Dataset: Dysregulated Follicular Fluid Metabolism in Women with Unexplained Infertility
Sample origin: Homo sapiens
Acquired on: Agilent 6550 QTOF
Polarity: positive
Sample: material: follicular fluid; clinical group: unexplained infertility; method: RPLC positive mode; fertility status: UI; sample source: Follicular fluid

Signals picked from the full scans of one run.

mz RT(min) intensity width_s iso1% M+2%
710.6265 12.26 3.9e3 277 - -
518.3182 12.26 3.1e3 89 - -
327.2499 12.26 3.0e3 41 - -
508.5404 12.26 2.9e3 31 - -
467.4064 12.26 2.7e3 51 - -
670.6351 12.33 6.5e3 71 - -
531.4034 12.33 5.2e3 172 - -
301.1391 12.33 4.6e3 275 - -
205.0847 12.33 4.2e3 303 - -
493.4045 12.33 3.6e3 278 - -
250.0846 12.33 3.5e3 195 - -
167.0691 12.38 5.5e3 289 - -
447.3437 12.38 4.5e3 293 - -
195.1000 12.38 4.0e3 316 - -
509.4999 12.38 3.6e3 299 - -
416.3699 12.38 3.2e3 279 - -
472.4340 12.38 2.7e3 173 - -
614.5666 12.45 7.6e3 283 - -
587.5438 12.45 5.2e3 261 - -
559.5147 12.45 5.1e3 154 - -
592.4551 12.45 4.7e3 115 51 -
793.7053 12.45 3.3e3 250 - -
576.4667 12.45 2.8e3 159 - -
431.3817 12.45 2.7e3 88 - -
179.0706 12.45 2.6e3 272 - -
384.3363 12.45 2.5e3 36 - -
600.5500 12.53 5.1e3 277 - -
413.2634 12.53 4.9e3 277 - -
638.5681 12.53 4.4e3 196 54 -
754.6857 12.53 4.4e3 261 - -
586.5372 12.53 3.4e3 269 - -
612.5511 12.53 3.3e3 266 - -
819.7197 12.53 2.6e3 209 - -
525.3703 12.53 2.4e3 45 - -
640.5828 12.59 5.9e3 167 47 -
482.9509 12.59 5.7e3 24 67 -
664.5840 12.59 5.0e3 141 - -
686.6190 12.59 3.5e3 269 - -
643.6002 12.59 3.3e3 258 - -
770.7058 12.59 2.5e3 244 - -
644.4975 12.59 2.5e3 255 - -
100.0750 12.65 5.7e3 121 - -
351.2042 12.65 5.4e3 311 - -
365.1030 12.65 4.6e3 266 - -
807.7211 12.65 4.2e3 264 - -
165.0896 12.65 3.9e3 283 - -
544.3366 12.65 2.2e3 114 - -
281.2933 12.72 6.0e3 325 - -
758.6416 12.72 5.1e3 291 - -
159.1561 12.72 4.4e3 296 - -
714.6463 12.72 3.6e3 277 - -
662.5677 12.72 3.3e3 266 - -
615.5709 12.79 4.0e3 273 - -
406.2772 12.79 3.2e3 275 - -
438.3455 12.79 2.9e3 275 - -
113.0589 12.79 2.7e3 39 - -
854.7179 12.79 2.4e3 20 - -
976.8138 12.79 2.2e3 44 - -
359.2289 12.79 2.0e3 33 - -
642.5961 12.85 6.7e3 277 - -
556.4387 12.85 2.7e3 259 - -
532.4103 12.85 2.3e3 28 - -
688.5707 12.85 2.2e3 23 - -
626.5685 12.91 3.2e3 261 - -
868.7494 12.91 2.8e3 250 - -
682.5941 12.91 2.5e3 262 - -
764.6702 12.91 2.3e3 230 - -
824.6779 12.91 2.1e3 33 - -
742.6243 13.00 7.7e3 33 - -
309.3243 13.00 2.9e3 259 - -
658.5868 13.00 2.8e3 266 - -
598.5377 13.00 2.7e3 258 - -
612.6260 13.05 6.4e3 266 - -
558.2876 13.05 3.1e3 286 - -
344.2127 13.05 3.0e3 152 - -
338.2282 13.05 2.0e3 49 - -
744.6288 13.13 4.2e3 115 - -
729.6014 13.13 4.0e3 273 - -
767.6901 13.13 2.8e3 253 - -
833.7359 13.13 2.6e3 253 - -
978.8269 13.13 2.3e3 237 - -
610.2796 13.13 2.2e3 89 - -
639.6541 13.18 6.9e3 266 - -
781.7063 13.18 3.3e3 257 - -
209.1522 13.18 2.0e3 28 - -
163.0378 13.18 2.0e3 94 - -
284.2048 13.26 5.5e3 275 - -
235.1315 13.26 4.9e3 297 - -
730.6036 13.32 3.8e3 272 - -
532.3970 13.32 2.4e3 43 - -
784.7202 13.32 2.3e3 178 - -
518.4486 13.32 2.1e3 32 - -
672.5320 13.39 3.8e3 258 - -
726.6537 13.39 2.9e3 229 - -
868.8137 13.39 2.4e3 241 - -
604.4359 13.39 2.0e3 40 - -
710.5133 13.45 7.3e3 273 - -
738.6555 13.45 2.9e3 257 - -
778.6862 13.45 2.4e3 245 - -
467.4089 13.45 2.0e3 27 - -
179.1055 13.45 2.0e3 37 - -
715.5866 13.53 3.5e3 254 - -
453.3982 13.53 2.9e3 254 - -
755.6892 13.53 2.5e3 213 - -
958.8713 13.53 2.4e3 221 - -
111.0800 13.53 1.8e3 25 - -
217.1037 13.58 3.0e3 255 - -
854.7346 13.58 2.6e3 221 - -
658.5144 13.66 2.6e3 254 - -
113.0588 13.66 2.5e3 148 - -
772.6551 13.72 4.3e3 277 - -
642.5600 13.72 3.0e3 193 - -
614.5313 13.72 2.2e3 59 - -
702.5809 13.81 2.5e3 207 - -
634.3766 13.87 2.9e3 252 - -
570.4539 13.87 2.6e3 252 - -
822.4635 13.87 2.4e3 239 - -
478.3861 13.95 3.4e3 279 - -
305.1557 13.95 3.0e3 268 - -
546.3956 14.00 4.1e3 293 - -
590.4204 14.00 2.4e3 256 - -
352.3186 14.00 2.4e3 191 - -
976.8119 14.00 2.0e3 169 - -
420.2567 14.08 5.2e3 293 - -
923.8751 14.14 2.1e3 94 - -
416.2167 14.14 2.0e3 112 - -
974.7971 14.14 2.0e3 169 - -
956.8474 14.14 2.0e3 67 - -
551.6276 14.14 1.9e3 85 - -
770.6450 14.22 6.5e3 281 60 -
128.1054 14.22 4.1e3 280 - -
706.4331 14.22 2.1e3 44 - -
977.9250 14.22 2.1e3 85 - -
622.6135 14.22 2.1e3 119 - -
546.4558 14.22 1.8e3 41 - -
670.5934 14.28 3.6e3 269 - -
195.1215 14.28 3.0e3 294 - -
752.6708 14.28 2.3e3 234 - -
209.1522 14.28 2.3e3 50 - -
127.0230 14.28 2.0e3 29 - -
716.6020 14.35 3.0e3 234 - -
482.4009 14.35 2.6e3 255 - -
864.7218 14.35 2.3e3 58 - -
688.5677 14.35 2.2e3 202 - -
275.1606 14.35 1.9e3 50 - -
486.3744 14.35 1.8e3 76 - -
584.5945 14.41 5.3e3 269 - -
858.6630 14.41 2.3e3 227 - -
179.1055 14.41 2.1e3 43 - -
327.2042 14.49 5.8e3 290 - -
568.5696 14.49 3.8e3 273 - -
164.9286 14.49 2.8e3 222 - -
745.6332 14.49 2.0e3 60 - -
607.3874 14.55 2.5e3 258 - -
242.1275 14.55 2.5e3 234 - -
662.4786 14.65 2.3e3 239 - -
478.2987 14.70 3.0e3 290 - -
871.7414 14.70 2.5e3 237 - -
630.5523 14.70 2.1e3 30 - -
530.4003 14.70 1.9e3 149 - -
435.2755 14.78 3.6e3 275 - -
512.4121 14.78 2.8e3 268 - -
824.6887 14.78 2.1e3 109 - -
468.2972 14.78 1.9e3 131 - -
698.6236 14.84 3.8e3 274 - -
628.4939 14.84 2.6e3 247 - -
885.7575 14.84 2.2e3 242 - -
209.1523 14.84 2.0e3 21 - -
743.6199 14.93 4.1e3 242 - -
526.4289 14.93 2.9e3 259 - -
257.1881 14.93 2.9e3 258 - -
352.2308 14.93 2.6e3 247 - -
614.4806 14.93 2.4e3 251 - -
882.7574 14.93 1.9e3 85 - -
322.3162 14.93 1.9e3 111 - -
756.6313 14.99 7.6e3 277 - -
546.4306 14.99 2.5e3 31 - -
493.3168 14.99 2.3e3 240 - -
329.1559 14.99 2.3e3 202 - -
474.2850 14.99 2.0e3 98 - -
977.9252 14.99 1.8e3 26 - -
193.1208 15.07 2.6e3 285 - -
938.8097 15.07 2.2e3 185 - -
852.7182 15.07 2.1e3 56 - -
660.4665 15.07 1.9e3 34 - -
296.2925 15.07 1.9e3 60 - -
648.3913 15.13 3.7e3 271 - -
961.8924 15.13 2.2e3 158 - -
618.4514 15.13 2.0e3 52 - -
744.6233 15.21 4.4e3 52 45 -
466.4059 15.21 3.9e3 279 - -
614.5303 15.21 2.1e3 39 - -
694.4903 15.27 2.6e3 254 - -
646.4499 15.27 2.1e3 158 - -
732.5490 15.27 1.7e3 26 - -
686.5518 15.35 4.3e3 273 - -
165.1262 15.35 2.7e3 245 - -
604.4353 15.35 2.4e3 199 - -
568.4731 15.35 2.0e3 38 - -
597.6067 15.51 4.1e3 258 - -
